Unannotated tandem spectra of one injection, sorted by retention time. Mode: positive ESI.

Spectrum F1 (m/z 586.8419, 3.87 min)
1. 89.0610;67
2. 133.0865;100
3. 177.1102;31
4. 199.0968;28
5. 239.1424;25
6. 243.1271;25
7. 283.1733;20
8. 287.1546;21
9. 305.1525;21
10. 349.1816;33

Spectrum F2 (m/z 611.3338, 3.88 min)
1. 89.0624;31
2. 133.0844;45
3. 261.1319;24
4. 349.1844;46
5. 393.2102;28
6. 437.2378;23
7. 600.3323;20
8. 608.3193;100
9. 608.8187;71
10. 609.3156;64

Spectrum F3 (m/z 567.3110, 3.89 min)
1. 89.0610;100
2. 133.0867;88
3. 177.1124;31
4. 287.1494;25
5. 305.1574;22
6. 393.2119;31
7. 437.2358;22
8. 564.2899;89
9. 564.7948;53
10. 565.2960;36

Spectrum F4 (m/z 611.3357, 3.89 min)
1. 89.0596;48
2. 133.0861;66
3. 217.1077;23
4. 261.1346;25
5. 287.1479;24
6. 305.1581;19
7. 393.2146;25
8. 608.3150;100
9. 608.8247;54
10. 609.3151;46

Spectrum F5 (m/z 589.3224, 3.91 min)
1. 89.0607;52
2. 133.0867;56
3. 243.1219;13
4. 287.1485;13
5. 305.1554;13
6. 393.2119;13
7. 437.2346;14
8. 586.3035;100
9. 586.8060;40
10. 587.3036;16

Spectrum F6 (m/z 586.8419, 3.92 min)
1. 89.0602;67
2. 133.0865;100
3. 177.1124;26
4. 261.1327;28
5. 287.1473;18
6. 349.1810;22
7. 393.2096;30
8. 437.2362;27
9. 481.2646;21
10. 578.3220;19

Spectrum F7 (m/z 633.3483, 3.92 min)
1. 89.0602;6
2. 133.0867;12
3. 177.1110;7
4. 305.1576;5
5. 393.2129;4
6. 437.2354;4
7. 481.2652;4
8. 630.3312;14
9. 630.8322;8
10. 633.3394;100

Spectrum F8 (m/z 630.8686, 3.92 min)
1. 89.0598;59
2. 133.0850;100
3. 177.1125;52
4. 217.1046;31
5. 305.1548;45
6. 349.1835;48
7. 393.2078;29
8. 437.2346;39
9. 481.2673;27
10. 525.2948;42

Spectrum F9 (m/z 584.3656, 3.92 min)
1. 89.0607;66
2. 133.0859;100
3. 177.1114;38
4. 217.1050;25
5. 243.1240;16
6. 261.1316;28
7. 349.1815;16
8. 393.2086;15
9. 437.2319;25
10. 481.2641;39

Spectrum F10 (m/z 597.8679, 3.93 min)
1. 87.0453;19
2. 89.0612;57
3. 133.0853;100
4. 177.1138;28
5. 243.1235;20
6. 261.1310;32
7. 287.1455;19
8. 305.1573;19
9. 349.1828;30
10. 437.2338;19

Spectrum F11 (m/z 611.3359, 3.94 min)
1. 89.0601;50
2. 133.0868;76
3. 177.1130;25
4. 217.1038;16
5. 261.1312;16
6. 305.1573;18
7. 349.1835;21
8. 608.3173;100
9. 608.8171;61
10. 609.3184;23

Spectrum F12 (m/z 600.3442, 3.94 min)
1. 89.0605;70
2. 133.0868;100
3. 177.1127;63
4. 217.1080;21
5. 261.1308;28
6. 305.1577;29
7. 349.1849;24
8. 393.2101;41
9. 437.2390;24
10. 481.2674;18

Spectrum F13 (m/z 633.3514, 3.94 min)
1. 89.0608;87
2. 133.0870;100
3. 177.1130;43
4. 261.1329;25
5. 331.1751;23
6. 349.1859;22
7. 393.2057;20
8. 630.3292;69
9. 630.8310;45
10. 631.3286;25

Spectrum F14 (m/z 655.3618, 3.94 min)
1. 89.0589;32
2. 133.0860;26
3. 177.1116;39
4. 305.1596;42
5. 349.1809;25
6. 393.2087;46
7. 437.2363;33
8. 652.3423;100
9. 652.8459;93
10. 653.3469;54

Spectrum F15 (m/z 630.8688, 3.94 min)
1. 89.0605;72
2. 133.0858;100
3. 177.1115;46
4. 195.1186;15
5. 217.1060;17
6. 239.1515;20
7. 261.1309;17
8. 287.1469;25
9. 327.2037;23
10. 437.2349;26

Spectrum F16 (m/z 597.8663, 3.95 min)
1. 89.0604;78
2. 133.0865;100
3. 177.1130;51
4. 217.1046;28
5. 243.1251;24
6. 261.1333;35
7. 305.1617;34
8. 349.1832;27
9. 437.2384;38
10. 481.2620;34

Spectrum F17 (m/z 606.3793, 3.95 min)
1. 89.0607;100
2. 133.0865;92
3. 177.1116;37
4. 261.1312;25
5. 305.1557;22
6. 349.1856;22
7. 393.2082;42
8. 437.2368;35
9. 481.2635;28
10. 525.2825;26

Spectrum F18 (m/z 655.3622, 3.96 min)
1. 89.0604;80
2. 133.0864;61
3. 177.1116;30
4. 261.1337;18
5. 349.1856;21
6. 393.2143;15
7. 437.2383;21
8. 481.2693;20
9. 652.3422;100
10. 652.8406;22

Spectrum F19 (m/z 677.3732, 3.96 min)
1. 89.0603;11
2. 133.0869;11
3. 261.1299;12
4. 305.1603;12
5. 393.2100;14
6. 630.2971;11
7. 674.3539;25
8. 674.8702;11
9. 675.3621;10
10. 677.3641;100

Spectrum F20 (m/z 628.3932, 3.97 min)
1. 89.0609;60
2. 133.0868;100
3. 177.1119;47
4. 261.1304;27
5. 305.1577;35
6. 331.1742;21
7. 393.2118;33
8. 437.2352;23
9. 481.2618;41
10. 622.3467;28

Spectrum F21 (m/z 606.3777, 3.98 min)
1. 89.0605;68
2. 111.0443;16
3. 133.0862;100
4. 155.0713;18
5. 177.1141;38
6. 199.0960;16
7. 243.1222;15
8. 305.1610;28
9. 349.1876;20
10. 393.2061;19

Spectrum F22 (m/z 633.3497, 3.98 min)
1. 89.0603;60
2. 133.0864;100
3. 177.1125;48
4. 261.1317;17
5. 393.2077;18
6. 437.2353;19
7. 481.2614;17
8. 630.3300;89
9. 630.8301;49
10. 631.3286;24

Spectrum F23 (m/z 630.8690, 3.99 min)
1. 89.0607;46
2. 133.0858;100
3. 155.0702;14
4. 177.1131;24
5. 221.1398;13
6. 243.1205;13
7. 287.1480;15
8. 305.1566;19
9. 393.2101;20
10. 622.3476;22

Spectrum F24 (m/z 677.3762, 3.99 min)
1. 89.0603;49
2. 133.0860;100
3. 177.1136;38
4. 305.1567;31
5. 349.1837;29
6. 393.2095;33
7. 437.2356;29
8. 674.3534;40
9. 674.8567;65
10. 675.3618;30

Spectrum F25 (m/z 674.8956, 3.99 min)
1. 89.0601;38
2. 133.0854;100
3. 177.1125;70
4. 287.1484;19
5. 305.1575;19
6. 331.1760;36
7. 393.2076;27
8. 437.2359;28
9. 481.2603;23
10. 666.3777;40

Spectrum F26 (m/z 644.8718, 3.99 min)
1. 89.0594;58
2. 133.0863;100
3. 177.1127;51
4. 217.1061;18
5. 261.1343;19
6. 305.1553;25
7. 327.1983;17
8. 375.1980;20
9. 393.2119;23
10. 481.2589;19

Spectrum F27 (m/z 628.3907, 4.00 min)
1. 89.0594;51
2. 133.0872;100
3. 177.1128;61
4. 199.0947;30
5. 261.1342;46
6. 305.1635;26
7. 331.1754;27
8. 349.1806;37
9. 393.2142;25
10. 437.2363;28

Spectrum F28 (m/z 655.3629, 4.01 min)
1. 89.0604;47
2. 133.0869;100
3. 177.1130;39
4. 261.1281;15
5. 305.1582;24
6. 393.2124;26
7. 437.2325;25
8. 652.3420;90
9. 652.8430;62
10. 653.3450;32

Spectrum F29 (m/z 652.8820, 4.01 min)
1. 89.0599;55
2. 133.0862;100
3. 177.1128;34
4. 261.1317;18
5. 305.1573;18
6. 349.1812;24
7. 393.2077;17
8. 437.2362;20
9. 481.2628;25
10. 644.3579;30

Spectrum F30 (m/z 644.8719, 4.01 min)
1. 87.0452;12
2. 89.0607;55
3. 133.0861;100
4. 177.1122;22
5. 217.1023;21
6. 305.1565;27
7. 393.2124;23
8. 437.2414;24
9. 481.2670;21
10. 525.2938;17

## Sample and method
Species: Homo sapiens
Instrument: maXis
Study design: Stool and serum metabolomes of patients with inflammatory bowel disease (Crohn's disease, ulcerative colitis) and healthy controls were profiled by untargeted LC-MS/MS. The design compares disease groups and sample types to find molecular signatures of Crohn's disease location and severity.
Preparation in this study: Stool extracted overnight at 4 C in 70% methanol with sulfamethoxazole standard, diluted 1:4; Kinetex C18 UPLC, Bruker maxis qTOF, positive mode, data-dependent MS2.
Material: feces
Clinical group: Crohn's disease
Data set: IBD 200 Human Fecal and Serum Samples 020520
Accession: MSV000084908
